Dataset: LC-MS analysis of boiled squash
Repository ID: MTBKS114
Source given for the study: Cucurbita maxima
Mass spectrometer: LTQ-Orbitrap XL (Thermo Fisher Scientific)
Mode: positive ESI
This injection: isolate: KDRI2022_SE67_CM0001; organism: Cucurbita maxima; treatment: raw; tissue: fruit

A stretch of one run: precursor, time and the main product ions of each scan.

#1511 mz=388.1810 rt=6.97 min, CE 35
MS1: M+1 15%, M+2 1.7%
324.7571:1.000 288.8665:0.607 163.0747:0.329 225.8841:0.312 127.0755:0.291 366.9775:0.265 370.0802:0.255 369.0889:0.227 258.8341:0.212 208.1926:0.198 145.1231:0.169 352.8928:0.159 335.0686:0.122 352.1703:0.095 296.8718:0.087 324.0234:0.083 326.9087:0.081 367.9576:0.060

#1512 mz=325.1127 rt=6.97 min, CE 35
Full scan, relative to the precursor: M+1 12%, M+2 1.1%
162.9753:1.000 288.9367:0.926 307.0060:0.833 126.9090:0.633 162.1500:0.621 145.0023:0.482 235.1688:0.428 279.0280:0.376 185.9484:0.159 297.3421:0.153 265.1082:0.135 316.2422:0.117 96.9973:0.100 270.7569:0.091 258.8205:0.078 281.9112:0.076 180.8561:0.074 295.2526:0.055

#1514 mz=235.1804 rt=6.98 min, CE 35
86.0394:1.000 87.1627:0.049

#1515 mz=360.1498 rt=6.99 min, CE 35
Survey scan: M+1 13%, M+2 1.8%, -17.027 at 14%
324.7991:1.000 342.7200:0.680 323.8958:0.158 289.1141:0.114 306.9092:0.101 179.9768:0.055 162.9951:0.049 198.0774:0.049 145.0128:0.043 276.9099:0.039 258.7750:0.037 127.0515:0.032

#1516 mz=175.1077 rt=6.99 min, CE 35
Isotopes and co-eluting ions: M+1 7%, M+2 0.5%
112.0332:1.000 129.0042:0.583 157.0461:0.230 113.1212:0.064 130.1133:0.060 158.1007:0.053 70.0890:0.053 115.0947:0.035 116.0780:0.033 140.0149:0.023

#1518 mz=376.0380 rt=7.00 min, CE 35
307.9593:1.000

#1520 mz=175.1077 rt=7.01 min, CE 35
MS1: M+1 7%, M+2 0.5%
112.0005:1.000 128.9826:0.604 157.0606:0.216 113.0428:0.064 130.0239:0.055 158.1193:0.047 116.0560:0.036 115.0640:0.027 139.9501:0.026

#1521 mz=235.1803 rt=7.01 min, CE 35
86.0382:1.000 87.0637:0.057

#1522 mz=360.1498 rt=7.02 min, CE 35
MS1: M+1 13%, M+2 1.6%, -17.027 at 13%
324.7674:1.000 342.8023:0.541 289.1010:0.114 341.9691:0.089 306.8788:0.085 180.0689:0.057 162.8478:0.048 198.1855:0.045 323.3214:0.041 276.8366:0.037 258.7962:0.035 127.0604:0.032 245.1790:0.029 145.0858:0.025

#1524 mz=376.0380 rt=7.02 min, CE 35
307.9376:1.000

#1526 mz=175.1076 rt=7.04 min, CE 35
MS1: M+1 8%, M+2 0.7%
112.0230:1.000 129.0183:0.549 157.0814:0.209 113.0987:0.053 70.1007:0.052 130.0204:0.051 116.1217:0.033 158.1126:0.029 115.1380:0.025 139.8159:0.023

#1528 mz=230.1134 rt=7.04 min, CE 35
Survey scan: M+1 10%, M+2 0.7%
212.0806:1.000 101.0288:0.549 213.1211:0.135 167.0448:0.108 102.1062:0.023

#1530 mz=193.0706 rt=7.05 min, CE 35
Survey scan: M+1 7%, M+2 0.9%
146.9090:1.000 175.0497:0.359 128.9762:0.148 164.9405:0.147 151.9232:0.121 133.1133:0.101 151.1467:0.093 112.0304:0.091 70.0444:0.090 184.1350:0.076 97.1140:0.053 125.1400:0.046 176.0568:0.046 87.0871:0.041 170.1332:0.041 127.8860:0.040 150.1750:0.036 178.0523:0.024

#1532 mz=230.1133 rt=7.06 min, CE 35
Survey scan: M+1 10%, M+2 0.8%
212.1249:1.000 101.0571:0.534 213.0826:0.156 167.0433:0.094 73.0647:0.023 102.0517:0.022

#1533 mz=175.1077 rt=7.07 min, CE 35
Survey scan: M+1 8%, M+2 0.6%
111.9761:1.000 128.9881:0.580 157.1185:0.204 130.1048:0.120 113.0526:0.068 70.0433:0.052 158.0398:0.040 116.0383:0.035 115.0773:0.025 139.9232:0.022

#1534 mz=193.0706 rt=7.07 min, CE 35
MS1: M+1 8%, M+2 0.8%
146.8498:1.000 129.1036:0.166 175.0996:0.058 164.8433:0.055 174.1605:0.020 101.1112:0.020

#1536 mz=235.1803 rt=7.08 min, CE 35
86.0314:1.000

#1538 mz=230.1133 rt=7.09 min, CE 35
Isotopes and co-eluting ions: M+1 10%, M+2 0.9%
212.1310:1.000 101.0309:0.542 213.1558:0.132 167.0049:0.095 186.2195:0.025 73.0823:0.025 102.1122:0.024

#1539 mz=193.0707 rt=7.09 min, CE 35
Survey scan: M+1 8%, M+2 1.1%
146.8482:1.000 128.9763:0.168 175.0033:0.067 164.8476:0.058 174.0512:0.022

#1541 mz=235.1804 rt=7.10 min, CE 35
86.0515:1.000 87.0938:0.056

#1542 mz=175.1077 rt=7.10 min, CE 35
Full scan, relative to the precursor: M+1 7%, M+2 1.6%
111.9802:1.000 129.0808:0.595 157.0414:0.328 116.0324:0.078 58.0650:0.048 158.0258:0.046 115.0669:0.038 122.1389:0.031 70.0713:0.025 139.9256:0.023

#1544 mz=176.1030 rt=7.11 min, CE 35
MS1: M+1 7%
130.1110:1.000 134.0530:0.192 131.1003:0.123 159.1367:0.121 141.0284:0.103 71.0484:0.085 117.0877:0.071 112.0787:0.065 129.0125:0.040 70.0840:0.024 158.0907:0.022

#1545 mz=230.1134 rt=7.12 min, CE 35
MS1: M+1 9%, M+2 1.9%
212.0849:1.000 101.0682:0.551 213.0866:0.139 167.1183:0.097 186.1479:0.046 102.0851:0.028 73.0735:0.023

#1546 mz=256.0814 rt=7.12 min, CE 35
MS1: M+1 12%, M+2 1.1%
124.0194:1.000 125.1103:0.029

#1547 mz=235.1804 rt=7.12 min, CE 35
86.0409:1.000 87.0176:0.051 218.1465:0.022

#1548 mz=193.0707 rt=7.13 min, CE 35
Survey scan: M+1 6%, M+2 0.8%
175.1463:1.000 147.0653:0.665 150.9907:0.482 120.9595:0.423 97.0490:0.354 148.9891:0.345 165.1806:0.246 119.0388:0.223 178.1311:0.130 176.1352:0.110 129.0587:0.101 133.1135:0.100 187.0635:0.094 142.0583:0.091 169.1221:0.089 95.8697:0.069 148.0312:0.051 109.0942:0.043

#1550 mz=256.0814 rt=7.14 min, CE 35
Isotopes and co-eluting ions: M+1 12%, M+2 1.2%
124.0226:1.000 125.0655:0.027

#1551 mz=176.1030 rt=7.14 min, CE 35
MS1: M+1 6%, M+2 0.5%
129.9973:1.000 140.9483:0.179 134.0928:0.156 131.1738:0.118 159.0228:0.103 71.1045:0.064 117.1258:0.058 112.0095:0.039 70.0975:0.030 158.0917:0.025

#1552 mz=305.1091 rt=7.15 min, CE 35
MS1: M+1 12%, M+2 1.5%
143.0094:1.000 144.0264:0.583

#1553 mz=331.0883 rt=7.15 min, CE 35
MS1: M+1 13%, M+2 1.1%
169.1088:1.000 314.1866:0.185

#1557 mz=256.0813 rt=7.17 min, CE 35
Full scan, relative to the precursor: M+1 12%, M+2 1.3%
124.0355:1.000 125.0525:0.022

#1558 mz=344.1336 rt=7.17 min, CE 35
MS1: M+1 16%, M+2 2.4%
182.0712:1.000 165.1462:0.120 136.0924:0.041 326.1183:0.040

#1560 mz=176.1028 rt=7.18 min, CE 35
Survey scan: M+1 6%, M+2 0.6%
130.0478:1.000 134.0697:0.184 159.0776:0.107 117.0381:0.076 71.0205:0.071 131.1141:0.042 70.0036:0.024 116.1315:0.021

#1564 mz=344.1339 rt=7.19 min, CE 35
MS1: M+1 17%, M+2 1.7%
182.0425:1.000 165.0572:0.113 326.0766:0.042 136.1333:0.034

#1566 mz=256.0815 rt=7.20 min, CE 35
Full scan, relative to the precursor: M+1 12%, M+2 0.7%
124.0185:1.000

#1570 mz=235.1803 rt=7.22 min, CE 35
86.0715:1.000

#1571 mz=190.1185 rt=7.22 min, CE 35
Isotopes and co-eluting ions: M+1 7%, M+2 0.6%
144.1408:1.000 134.1233:0.812 145.1145:0.085 126.0023:0.062 71.0383:0.050 135.1003:0.046 117.1366:0.045 159.0973:0.033 143.0130:0.027 173.1503:0.023

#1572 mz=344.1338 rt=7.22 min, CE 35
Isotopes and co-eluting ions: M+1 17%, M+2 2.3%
182.0440:1.000 326.1104:0.224 165.1378:0.153 136.1086:0.061 224.1200:0.052 308.2692:0.025

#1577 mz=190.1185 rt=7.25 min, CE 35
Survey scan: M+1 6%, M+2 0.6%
144.1237:1.000 134.0865:0.871 145.0995:0.097 117.0684:0.056 135.0446:0.050 126.0441:0.042 159.0785:0.040 173.1933:0.026

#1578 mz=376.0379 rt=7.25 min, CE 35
307.9409:1.000

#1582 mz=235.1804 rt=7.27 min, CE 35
86.0571:1.000 87.1030:0.058

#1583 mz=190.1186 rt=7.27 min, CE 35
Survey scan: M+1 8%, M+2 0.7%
144.0536:1.000 134.0468:0.808 145.1632:0.093 71.0916:0.058 135.1443:0.055 117.0160:0.043 159.0982:0.039 173.0437:0.033 88.0042:0.021

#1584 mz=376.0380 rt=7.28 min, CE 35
307.9902:1.000

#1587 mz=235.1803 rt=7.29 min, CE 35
86.0659:1.000 87.1344:0.047

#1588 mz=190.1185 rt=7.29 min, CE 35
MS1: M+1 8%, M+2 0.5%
144.1159:1.000 134.0582:0.889 145.1272:0.084 71.0200:0.057 135.1380:0.057 117.0214:0.052 159.1666:0.033 173.0969:0.029

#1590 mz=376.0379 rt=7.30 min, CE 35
307.9500:1.000

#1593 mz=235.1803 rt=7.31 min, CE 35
86.0737:1.000 87.0548:0.052

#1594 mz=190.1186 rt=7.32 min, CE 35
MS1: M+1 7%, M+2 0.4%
144.1004:1.000 134.0685:0.818 145.1072:0.104 71.0513:0.060 135.1075:0.052 117.0584:0.048 159.1433:0.036 173.1821:0.024

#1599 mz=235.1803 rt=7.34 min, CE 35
86.0606:1.000 87.1408:0.058

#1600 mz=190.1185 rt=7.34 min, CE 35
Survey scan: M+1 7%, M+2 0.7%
144.1011:1.000 134.0995:0.842 145.0712:0.116 71.0289:0.063 117.0867:0.052 135.0454:0.045 159.0989:0.042 158.0226:0.036 173.2077:0.027 88.1184:0.024 124.0973:0.023 172.1701:0.022 148.9656:0.021

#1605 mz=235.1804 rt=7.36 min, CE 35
86.0462:1.000

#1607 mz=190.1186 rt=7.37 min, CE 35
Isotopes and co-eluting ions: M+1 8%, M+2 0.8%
144.1033:1.000 134.0952:0.832 71.0248:0.051 159.1356:0.044 117.0182:0.042 144.9911:0.032 148.8616:0.028 173.1449:0.023

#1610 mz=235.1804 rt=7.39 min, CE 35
86.0621:1.000 87.1539:0.051

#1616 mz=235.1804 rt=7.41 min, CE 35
86.0540:1.000 87.1558:0.052

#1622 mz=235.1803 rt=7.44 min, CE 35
86.0808:1.000 87.1274:0.052

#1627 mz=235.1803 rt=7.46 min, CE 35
86.0603:1.000 87.0289:0.062

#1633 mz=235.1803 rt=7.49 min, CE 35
86.0443:1.000 87.0359:0.055

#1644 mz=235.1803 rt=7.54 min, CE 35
86.0704:1.000 87.0764:0.056

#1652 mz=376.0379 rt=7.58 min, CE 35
307.9500:1.000 309.0214:0.083

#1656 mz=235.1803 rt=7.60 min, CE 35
86.0751:1.000 87.0954:0.053

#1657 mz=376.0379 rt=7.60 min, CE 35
307.9636:1.000 308.9306:0.073

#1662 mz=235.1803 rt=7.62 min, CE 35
86.0792:1.000 87.1209:0.056

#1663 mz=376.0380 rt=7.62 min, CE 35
307.9763:1.000 308.9701:0.060

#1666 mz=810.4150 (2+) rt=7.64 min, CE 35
736.4623:1.000 679.9230:0.543 1164.4785:0.252 666.0031:0.151 787.7668:0.129 1065.4286:0.117 1221.4957:0.111 722.3422:0.111 793.1370:0.103 1165.6200:0.066 801.6059:0.059 727.7547:0.056 994.3901:0.052 722.9965:0.051 788.4316:0.041 308.1567:0.034 1222.5823:0.034 1066.5403:0.030

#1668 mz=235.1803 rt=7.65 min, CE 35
86.0368:1.000 87.0527:0.048

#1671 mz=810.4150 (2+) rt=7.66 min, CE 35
736.5135:1.000 679.9254:0.597 1164.4712:0.247 787.9809:0.178 665.9788:0.150 1221.5310:0.129 722.2905:0.121 1065.4285:0.108 801.6458:0.088 735.8969:0.083 994.4130:0.060 1165.5200:0.058 792.8950:0.057 727.8874:0.055 793.5961:0.054 1222.6229:0.036 722.9760:0.031 308.1756:0.027

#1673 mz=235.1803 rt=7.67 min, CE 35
86.0615:1.000 87.1234:0.052

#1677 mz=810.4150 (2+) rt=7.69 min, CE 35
736.5062:1.000 680.0333:0.555 1164.4735:0.254 787.9517:0.176 666.0021:0.167 722.3668:0.128 1221.5339:0.120 1065.4012:0.119 735.8776:0.085 1165.5142:0.071 994.3768:0.057 727.6395:0.056 793.6870:0.049 679.3434:0.044 1222.5713:0.044 793.0056:0.041 723.0871:0.034 802.0389:0.032

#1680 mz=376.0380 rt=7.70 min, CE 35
307.9811:1.000 308.9205:0.051

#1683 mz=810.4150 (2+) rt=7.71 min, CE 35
736.4437:1.000 679.7350:0.375 1164.5217:0.246 788.0200:0.189 680.3892:0.157 665.9677:0.149 722.5884:0.139 1221.4960:0.107 1065.4188:0.084 793.1552:0.074 1165.5487:0.068 801.6631:0.065 994.3591:0.052 1222.5994:0.034 308.2540:0.028 727.9354:0.027 1358.5909:0.027 1066.4796:0.025

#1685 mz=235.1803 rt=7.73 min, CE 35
86.0809:1.000 87.0785:0.054

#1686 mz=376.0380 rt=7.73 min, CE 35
307.9294:1.000 308.9752:0.074

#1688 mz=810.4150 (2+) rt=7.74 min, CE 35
736.3609:1.000 737.0336:0.788 679.7979:0.503 680.4039:0.342 1164.5406:0.301 1165.5422:0.168 788.6204:0.157 787.8453:0.150 666.5074:0.143 723.0857:0.124 1221.4625:0.123 722.3911:0.120 665.8465:0.117 1065.4558:0.116 1222.4707:0.110 793.1486:0.107 681.0288:0.102 994.3629:0.077

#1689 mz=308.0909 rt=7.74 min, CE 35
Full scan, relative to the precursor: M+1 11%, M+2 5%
180.0571:1.000 179.0991:0.897 163.1125:0.314 162.0105:0.308 234.0911:0.283 291.0843:0.136 233.1983:0.086 143.9944:0.045 145.0932:0.031 116.0674:0.030 273.0864:0.028 292.1403:0.027 245.0529:0.024 246.0975:0.021
